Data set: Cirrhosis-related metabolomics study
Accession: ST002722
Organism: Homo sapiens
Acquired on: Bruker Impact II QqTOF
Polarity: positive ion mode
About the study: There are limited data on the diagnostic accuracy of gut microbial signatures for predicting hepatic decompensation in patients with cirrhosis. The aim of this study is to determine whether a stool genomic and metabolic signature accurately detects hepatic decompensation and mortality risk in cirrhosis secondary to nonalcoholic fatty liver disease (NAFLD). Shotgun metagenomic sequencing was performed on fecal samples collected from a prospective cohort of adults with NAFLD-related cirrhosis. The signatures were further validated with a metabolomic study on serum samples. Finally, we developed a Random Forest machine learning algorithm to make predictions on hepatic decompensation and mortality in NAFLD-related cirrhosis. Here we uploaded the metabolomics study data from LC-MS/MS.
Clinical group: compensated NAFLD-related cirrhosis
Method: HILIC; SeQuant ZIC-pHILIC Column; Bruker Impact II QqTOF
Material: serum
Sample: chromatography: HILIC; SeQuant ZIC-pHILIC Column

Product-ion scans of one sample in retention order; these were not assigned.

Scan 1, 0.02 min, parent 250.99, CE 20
# m/z, height
196.97, 52.6
223.98, 96.1
241.99, 100.0
250.99, 68.1

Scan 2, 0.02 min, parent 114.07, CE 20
# m/z, height
70.07, 66.9
114.07, 100.0

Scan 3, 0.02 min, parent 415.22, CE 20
# m/z, height
119.09, 100.0

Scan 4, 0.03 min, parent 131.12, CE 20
# m/z, height
86.10, 100.0
89.07, 43.5

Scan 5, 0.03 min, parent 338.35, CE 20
# m/z, height
90.06, 52.0
338.35, 100.0

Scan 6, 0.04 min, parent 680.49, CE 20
# m/z, height
607.40, 30.6
608.40, 12.7
663.46, 100.0
664.47, 54.0
665.46, 17.7

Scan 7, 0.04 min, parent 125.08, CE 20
# m/z, height
84.05, 100.0

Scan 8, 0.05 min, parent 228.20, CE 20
# m/z, height
95.09, 100.0

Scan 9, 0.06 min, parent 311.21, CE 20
# m/z, height
91.06, 100.0
149.03, 51.8
223.12, 25.0
311.21, 46.8

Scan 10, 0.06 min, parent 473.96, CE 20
# m/z, height
473.97, 100.0

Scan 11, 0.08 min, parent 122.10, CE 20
# m/z, height
122.10, 100.0

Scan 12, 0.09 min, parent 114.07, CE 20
# m/z, height
70.07, 75.0
114.07, 100.0

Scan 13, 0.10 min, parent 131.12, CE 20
# m/z, height
86.10, 100.0

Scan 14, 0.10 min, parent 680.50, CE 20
# m/z, height
607.40, 22.1
608.40, 10.8
663.46, 100.0
664.47, 46.5
665.47, 13.4

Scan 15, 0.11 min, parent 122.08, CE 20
# m/z, height
122.10, 100.0

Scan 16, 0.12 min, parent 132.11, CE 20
# m/z, height
86.10, 100.0

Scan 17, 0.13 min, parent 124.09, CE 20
# m/z, height
84.05, 100.0
122.10, 92.1

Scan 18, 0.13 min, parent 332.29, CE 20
# m/z, height
91.06, 100.0

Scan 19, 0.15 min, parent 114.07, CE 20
# m/z, height
70.07, 71.5
114.07, 100.0

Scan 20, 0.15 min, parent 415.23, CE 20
# m/z, height
119.09, 100.0

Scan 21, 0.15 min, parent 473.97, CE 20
# m/z, height
464.97, 100.0
473.96, 80.5

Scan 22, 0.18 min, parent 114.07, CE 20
# m/z, height
70.07, 82.9
114.07, 100.0

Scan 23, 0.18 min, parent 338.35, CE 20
# m/z, height
90.06, 56.5
338.35, 100.0

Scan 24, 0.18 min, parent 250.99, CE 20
# m/z, height
196.97, 49.9
223.98, 100.0
241.99, 78.0
250.99, 51.2

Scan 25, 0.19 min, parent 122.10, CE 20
# m/z, height
122.10, 100.0

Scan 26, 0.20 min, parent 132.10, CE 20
# m/z, height
86.10, 100.0

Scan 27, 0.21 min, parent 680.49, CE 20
# m/z, height
607.40, 17.2
663.46, 100.0
664.47, 46.5
665.46, 11.4

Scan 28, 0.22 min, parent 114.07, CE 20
# m/z, height
70.07, 100.0
114.07, 74.1

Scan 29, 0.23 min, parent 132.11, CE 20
# m/z, height
86.10, 100.0

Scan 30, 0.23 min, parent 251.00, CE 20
# m/z, height
196.97, 68.5
223.98, 100.0
241.99, 76.3
251.00, 43.6

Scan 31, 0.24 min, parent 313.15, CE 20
# m/z, height
91.06, 100.0
149.03, 36.9
311.21, 38.6

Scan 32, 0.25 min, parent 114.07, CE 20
# m/z, height
70.07, 89.5
114.07, 100.0

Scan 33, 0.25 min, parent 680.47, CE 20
# m/z, height
607.40, 15.1
663.46, 100.0
664.47, 55.4
665.47, 15.6

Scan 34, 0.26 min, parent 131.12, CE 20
# m/z, height
86.10, 100.0
89.07, 43.3
131.12, 37.2

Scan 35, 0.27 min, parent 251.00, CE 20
# m/z, height
196.97, 39.6
223.98, 100.0
241.99, 70.8
250.99, 42.5

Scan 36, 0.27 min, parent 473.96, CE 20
# m/z, height
464.97, 84.8
473.96, 100.0

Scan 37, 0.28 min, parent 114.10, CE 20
# m/z, height
70.07, 100.0
114.07, 72.7

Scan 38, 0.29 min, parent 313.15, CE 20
# m/z, height
91.06, 100.0
149.03, 26.6
311.21, 24.7

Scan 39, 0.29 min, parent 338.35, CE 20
# m/z, height
90.06, 100.0
338.35, 86.3

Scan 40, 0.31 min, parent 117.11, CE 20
# m/z, height
70.07, 26.4
72.08, 100.0

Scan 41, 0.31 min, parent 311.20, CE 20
# m/z, height
91.06, 100.0
149.03, 34.9
311.21, 42.8

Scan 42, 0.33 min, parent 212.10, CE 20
# m/z, height
212.10, 100.0

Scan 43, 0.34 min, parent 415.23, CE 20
# m/z, height
119.09, 100.0

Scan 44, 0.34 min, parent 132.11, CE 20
# m/z, height
86.10, 100.0
89.07, 30.7

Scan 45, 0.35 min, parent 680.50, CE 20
# m/z, height
607.40, 25.9
663.46, 100.0
664.47, 42.5
665.47, 18.4

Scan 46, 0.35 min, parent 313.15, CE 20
# m/z, height
91.06, 100.0
149.03, 32.7
311.21, 30.2

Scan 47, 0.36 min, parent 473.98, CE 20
# m/z, height
473.96, 100.0

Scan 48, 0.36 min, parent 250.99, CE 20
# m/z, height
196.97, 66.6
223.98, 90.7
241.99, 100.0
250.99, 61.2

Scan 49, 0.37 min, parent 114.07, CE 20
# m/z, height
70.07, 64.0
114.07, 100.0

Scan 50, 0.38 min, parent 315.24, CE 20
# m/z, height
91.06, 100.0
149.03, 51.9
315.24, 34.3

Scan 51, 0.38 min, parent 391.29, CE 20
# m/z, height
149.03, 100.0

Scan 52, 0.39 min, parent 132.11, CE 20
# m/z, height
86.10, 100.0
89.07, 32.1

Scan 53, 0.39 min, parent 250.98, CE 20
# m/z, height
196.97, 46.8
223.98, 100.0
241.99, 72.2
250.99, 48.6

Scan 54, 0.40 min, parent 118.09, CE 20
# m/z, height
70.07, 20.4
72.08, 100.0

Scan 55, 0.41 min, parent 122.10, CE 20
# m/z, height
122.10, 100.0

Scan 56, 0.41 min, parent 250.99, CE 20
# m/z, height
196.97, 58.1
223.98, 100.0
241.99, 72.2
250.99, 41.0

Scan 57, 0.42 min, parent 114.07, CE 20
# m/z, height
70.07, 45.6
114.07, 100.0

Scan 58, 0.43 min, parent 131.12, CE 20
# m/z, height
86.10, 100.0
89.07, 22.2

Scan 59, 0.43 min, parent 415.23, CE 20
# m/z, height
119.09, 100.0

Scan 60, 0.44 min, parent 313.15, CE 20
# m/z, height
91.06, 100.0
149.03, 26.7
311.21, 33.3
